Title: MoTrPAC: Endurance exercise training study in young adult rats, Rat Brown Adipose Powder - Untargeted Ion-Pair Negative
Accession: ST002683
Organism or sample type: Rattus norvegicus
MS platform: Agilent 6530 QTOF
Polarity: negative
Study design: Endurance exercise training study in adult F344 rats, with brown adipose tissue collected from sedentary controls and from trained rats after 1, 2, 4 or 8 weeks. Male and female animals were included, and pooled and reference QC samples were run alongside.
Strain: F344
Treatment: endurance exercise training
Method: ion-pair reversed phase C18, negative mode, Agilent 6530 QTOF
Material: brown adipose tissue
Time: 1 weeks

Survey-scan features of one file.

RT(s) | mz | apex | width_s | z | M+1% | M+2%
144 | 760.369 | 7.6e3 | 6 | 1 | 34 | 43
144 | 889.453 | 6.4e3 | 6 | 1 | 43 | -
144 | 907.425 | 6.2e3 | 6 | 1 | 42 | 47
144 | 576.160 | 5.3e3 | 10 | 1 | 40 | -
144 | 818.380 | 4.9e3 | 8 | 1 | 46 | -
144 | 100.934 | 4.8e3 | 18 | - | - | -
144 | 895.473 | 4.6e3 | 6 | - | - | -
144 | 747.307 | 4.4e3 | 10 | - | - | -
144 | 606.183 | 4.3e3 | 10 | 1 | 37 | 59
144 | 445.193 | 4.3e3 | 7 | - | - | -
144 | 748.414 | 4.1e3 | 6 | - | - | -
144 | 748.329 | 4.1e3 | 5 | - | - | -
144 | 446.193 | 4.0e3 | 5 | - | - | -
144 | 246.028 | 4.0e3 | 23 | - | - | -
144 | 288.180 | 3.9e3 | 8 | - | - | -
144 | 824.398 | 3.9e3 | 6 | - | - | -
144 | 599.270 | 3.9e3 | 5 | - | - | -
144 | 677.342 | 3.7e3 | 8 | - | - | -
144 | 901.405 | 3.6e3 | 5 | - | - | -
144 | 534.214 | 3.5e3 | 8 | - | - | -
144 | 118.928 | 3.5e3 | 16 | - | - | -
144 | 812.360 | 3.4e3 | 6 | - | - | -
144 | 613.312 | 3.3e3 | 6 | - | - | -
144 | 576.283 | 3.3e3 | 5 | - | - | -
144 | 913.446 | 3.3e3 | 5 | - | - | -
144 | 606.281 | 3.0e3 | 7 | - | - | -
144 | 110.025 | 3.0e3 | 13 | - | - | -
144 | 758.362 | 3.0e3 | 5 | - | - | -
144 | 1060.502 | 2.9e3 | 6 | - | - | -
144 | 842.372 | 2.9e3 | 6 | - | - | -
144 | 588.317 | 2.9e3 | 5 | - | - | -
144 | 753.331 | 2.9e3 | 9 | - | - | -
144 | 771.300 | 2.8e3 | 7 | - | - | -
144 | 759.354 | 2.8e3 | 7 | - | - | -
144 | 538.215 | 2.7e3 | 8 | - | - | -
144 | 766.388 | 2.6e3 | 4 | - | - | -
144 | 585.108 | 2.5e3 | 7 | - | - | -
144 | 752.345 | 2.5e3 | 6 | - | - | -
144 | 894.267 | 2.4e3 | 5 | - | - | -
144 | 687.287 | 2.4e3 | 7 | - | - | -
144 | 610.198 | 2.3e3 | 13 | - | - | -
144 | 901.488 | 2.3e3 | 4 | - | - | -
144 | 883.434 | 2.3e3 | 5 | - | - | -
144 | 462.131 | 2.3e3 | 11 | - | - | -
144 | 983.411 | 2.2e3 | 5 | - | - | -
144 | 900.285 | 2.2e3 | 5 | - | - | -
145 | 742.397 | 1.1e4 | 6 | 1 | 29 | -
145 | 306.050 | 1.1e4 | 21 | 1 | 16 | 37
145 | 132.924 | 9.6e3 | 16 | - | - | -
145 | 310.150 | 7.6e3 | 8 | - | - | -
145 | 423.083 | 7.4e3 | 10 | 1 | 28 | -
145 | 270.005 | 7.0e3 | 11 | 1 | 24 | -
145 | 114.934 | 6.6e3 | 17 | - | - | -
145 | 435.038 | 6.3e3 | 8 | 1 | 28 | 47
145 | 524.264 | 5.2e3 | 9 | - | - | -
145 | 383.143 | 4.9e3 | 10 | - | - | -
145 | 371.188 | 4.9e3 | 11 | - | - | -
145 | 299.138 | 4.9e3 | 8 | - | - | -
145 | 677.255 | 4.8e3 | 8 | 1 | 33 | 42
145 | 689.295 | 4.6e3 | 8 | 1 | 42 | 37
145 | 303.044 | 4.5e3 | 9 | 1 | 33 | -
145 | 741.191 | 4.5e3 | 8 | 1 | 47 | 57
145 | 432.030 | 4.4e3 | 8 | - | - | -
145 | 605.287 | 4.2e3 | 7 | - | - | -
145 | 527.196 | 3.7e3 | 8 | - | - | -
145 | 830.333 | 3.6e3 | 7 | - | - | -
145 | 441.257 | 3.4e3 | 7 | - | - | -
145 | 368.077 | 3.3e3 | 12 | - | - | -
145 | 730.359 | 3.2e3 | 6 | - | - | -
145 | 989.429 | 3.1e3 | 6 | - | - | -
145 | 680.267 | 3.1e3 | 5 | - | - | -
145 | 179.056 | 2.9e3 | 14 | - | - | -
145 | 528.200 | 2.8e3 | 9 | - | - | -
145 | 563.167 | 2.8e3 | 7 | - | - | -
145 | 435.240 | 2.7e3 | 5 | - | - | -
145 | 747.209 | 2.6e3 | 7 | - | - | -
145 | 609.194 | 2.5e3 | 8 | - | - | -
145 | 380.131 | 2.5e3 | 6 | - | - | -
145 | 381.138 | 2.4e3 | 7 | - | - | -
145 | 487.089 | 2.4e3 | 8 | - | - | -
145 | 918.357 | 2.4e3 | 7 | - | - | -
145 | 777.232 | 2.3e3 | 5 | - | - | -
145 | 971.458 | 2.3e3 | 4 | - | - | -
145 | 410.082 | 2.3e3 | 7 | - | - | -
145 | 681.273 | 2.3e3 | 8 | - | - | -
145 | 131.916 | 2.3e3 | 13 | - | - | -
145 | 385.141 | 2.2e3 | 9 | - | - | -
145 | 384.146 | 2.2e3 | 15 | - | - | -
145 | 592.125 | 2.2e3 | 9 | - | - | -
146 | 459.126 | 1.2e4 | 12 | 1 | 27 | -
146 | 594.230 | 1.1e4 | 10 | 1 | 27 | -
146 | 417.065 | 1.1e4 | 10 | - | - | -
146 | 612.203 | 8.9e3 | 11 | 1 | 30 | 48
146 | 570.142 | 7.4e3 | 9 | - | - | -
146 | 536.219 | 6.8e3 | 8 | - | - | -
146 | 277.084 | 6.7e3 | 10 | - | - | -
146 | 600.250 | 6.4e3 | 10 | - | - | -
146 | 765.279 | 4.8e3 | 9 | - | - | -
146 | 561.171 | 4.8e3 | 9 | - | - | -
146 | 115.921 | 4.7e3 | 14 | - | - | -
146 | 688.187 | 4.4e3 | 11 | 1 | 36 | 57
146 | 588.212 | 3.9e3 | 9 | - | - | -
146 | 453.196 | 3.8e3 | 5 | - | - | -
146 | 456.121 | 3.8e3 | 10 | - | - | -
146 | 741.288 | 3.5e3 | 9 | - | - | -
146 | 558.163 | 3.3e3 | 7 | - | - | -
146 | 111.020 | 3.2e3 | 13 | - | - | -
146 | 303.943 | 2.9e3 | 15 | - | - | -
146 | 131.945 | 2.5e3 | 16 | - | - | -
146 | 696.275 | 2.4e3 | 8 | - | - | -
146 | 577.217 | 2.4e3 | 7 | - | - | -
146 | 188.046 | 2.3e3 | 6 | - | - | -
147 | 396.139 | 1.1e4 | 11 | - | - | -
147 | 447.172 | 1.1e4 | 12 | - | - | -
147 | 523.156 | 1.0e4 | 14 | - | - | -
147 | 215.065 | 7.3e3 | 11 | - | - | -
147 | 535.111 | 4.7e3 | 12 | 1 | 39 | 53
147 | 517.041 | 4.3e3 | 13 | - | - | -
147 | 599.142 | 3.4e3 | 23 | 1 | 51 | -
147 | 670.216 | 3.1e3 | 10 | - | - | -
147 | 682.257 | 3.0e3 | 11 | - | - | -
147 | 670.115 | 2.9e3 | 16 | - | - | -
147 | 538.122 | 2.7e3 | 12 | - | - | -
147 | 457.015 | 2.6e3 | 7 | - | - | -
147 | 61.989 | 2.6e3 | 17 | - | - | -
147 | 619.112 | 2.4e3 | 18 | - | - | -
148 | 117.929 | 1.2e4 | 16 | - | - | -
148 | 99.926 | 1.0e4 | 17 | - | - | -
148 | 388.052 | 9.0e3 | 18 | 1 | 18 | 49
148 | 376.098 | 7.3e3 | 18 | - | - | -
148 | 623.133 | 4.7e3 | 14 | - | - | -
148 | 617.114 | 4.4e3 | 14 | - | - | -
148 | 529.177 | 4.3e3 | 14 | - | - | -
148 | 543.128 | 3.8e3 | 15 | - | - | -
148 | 517.139 | 3.7e3 | 13 | - | - | -
148 | 499.069 | 3.5e3 | 14 | - | - | -
148 | 699.118 | 3.4e3 | 8 | - | - | -
148 | 430.077 | 2.8e3 | 7 | - | - | -
148 | 505.087 | 2.7e3 | 12 | - | - | -
148 | 478.142 | 2.6e3 | 12 | - | - | -
148 | 472.126 | 2.5e3 | 13 | - | - | -
148 | 705.134 | 2.4e3 | 4 | - | - | -
148 | 542.131 | 2.3e3 | 12 | - | - | -
148 | 652.145 | 2.2e3 | 18 | - | - | -
149 | 452.083 | 1.0e4 | 10 | 1 | 19 | -
149 | 360.998 | 9.1e3 | 14 | 1 | 26 | -
149 | 446.066 | 5.2e3 | 12 | - | - | -
149 | 528.068 | 5.0e3 | 8 | - | - | -
149 | 464.038 | 4.6e3 | 23 | - | - | -
149 | 605.159 | 4.6e3 | 8 | - | - | -
149 | 487.131 | 3.2e3 | 11 | - | - | -
149 | 345.992 | 2.8e3 | 18 | - | - | -
149 | 630.040 | 2.7e3 | 10 | - | - | -
149 | 554.127 | 2.5e3 | 5 | - | - | -
149 | 416.017 | 2.4e3 | 5 | - | - | -
149 | 681.145 | 2.3e3 | 7 | - | - | -
150 | 359.004 | 8.9e3 | 10 | - | - | -
150 | 325.066 | 7.9e3 | 8 | - | - | -
150 | 470.056 | 7.3e3 | 20 | 1 | 26 | 44
150 | 534.086 | 5.7e3 | 9 | - | - | -
150 | 552.059 | 5.4e3 | 7 | - | - | -
150 | 628.044 | 4.4e3 | 10 | - | - | -
150 | 458.102 | 4.0e3 | 18 | - | - | -
150 | 494.071 | 3.3e3 | 8 | - | - | -
150 | 423.031 | 2.7e3 | 7 | - | - | -
150 | 506.024 | 2.7e3 | 9 | - | - | -
150 | 466.034 | 2.6e3 | 21 | - | - | -
150 | 710.047 | 2.4e3 | 11 | - | - | -
150 | 646.023 | 2.4e3 | 7 | - | - | -
150 | 382.981 | 2.3e3 | 8 | - | - | -
150 | 616.087 | 2.3e3 | 10 | - | - | -
150 | 564.020 | 2.2e3 | 4 | - | - | -
151 | 546.041 | 5.5e3 | 13 | 1 | 32 | 42
151 | 143.992 | 4.0e3 | 13 | - | - | -
151 | 610.070 | 3.6e3 | 6 | - | - | -
151 | 441.007 | 3.2e3 | 9 | - | - | -
151 | 531.981 | 2.5e3 | 12 | - | - | -
151 | 505.033 | 2.5e3 | 4 | - | - | -
151 | 634.061 | 2.5e3 | 7 | - | - | -
151 | 407.068 | 2.3e3 | 6 | - | - | -
151 | 588.027 | 2.2e3 | 13 | - | - | -
152 | 401.052 | 3.6e3 | 8 | - | - | -
152 | 412.067 | 2.3e3 | 11 | - | - | -
152 | 436.075 | 2.3e3 | 20 | - | - | -
152 | 449.977 | 2.2e3 | 15 | - | - | -
153 | 638.974 | 4.7e3 | 16 | - | - | -
153 | 570.056 | 2.5e3 | 7 | - | - | -
153 | 549.954 | 2.3e3 | 11 | - | - | -
153 | 674.940 | 2.3e3 | 16 | - | - | -
154 | 400.978 | 4.3e3 | 32 | 1 | 29 | -
154 | 510.935 | 3.5e3 | 19 | - | - | -
154 | 267.935 | 3.0e3 | 17 | - | - | -
154 | 534.922 | 2.7e3 | 29 | - | - | -
154 | 554.873 | 2.3e3 | 8 | - | - | -
154 | 557.973 | 2.2e3 | 16 | - | - | -
155 | 392.965 | 7.5e3 | 33 | 1 | 23 | 40
155 | 498.983 | 4.9e3 | 17 | 1 | 20 | -
155 | 545.014 | 3.8e3 | 18 | - | - | -
155 | 387.027 | 2.9e3 | 19 | - | - | -
155 | 732.933 | 2.3e3 | 16 | - | - | -
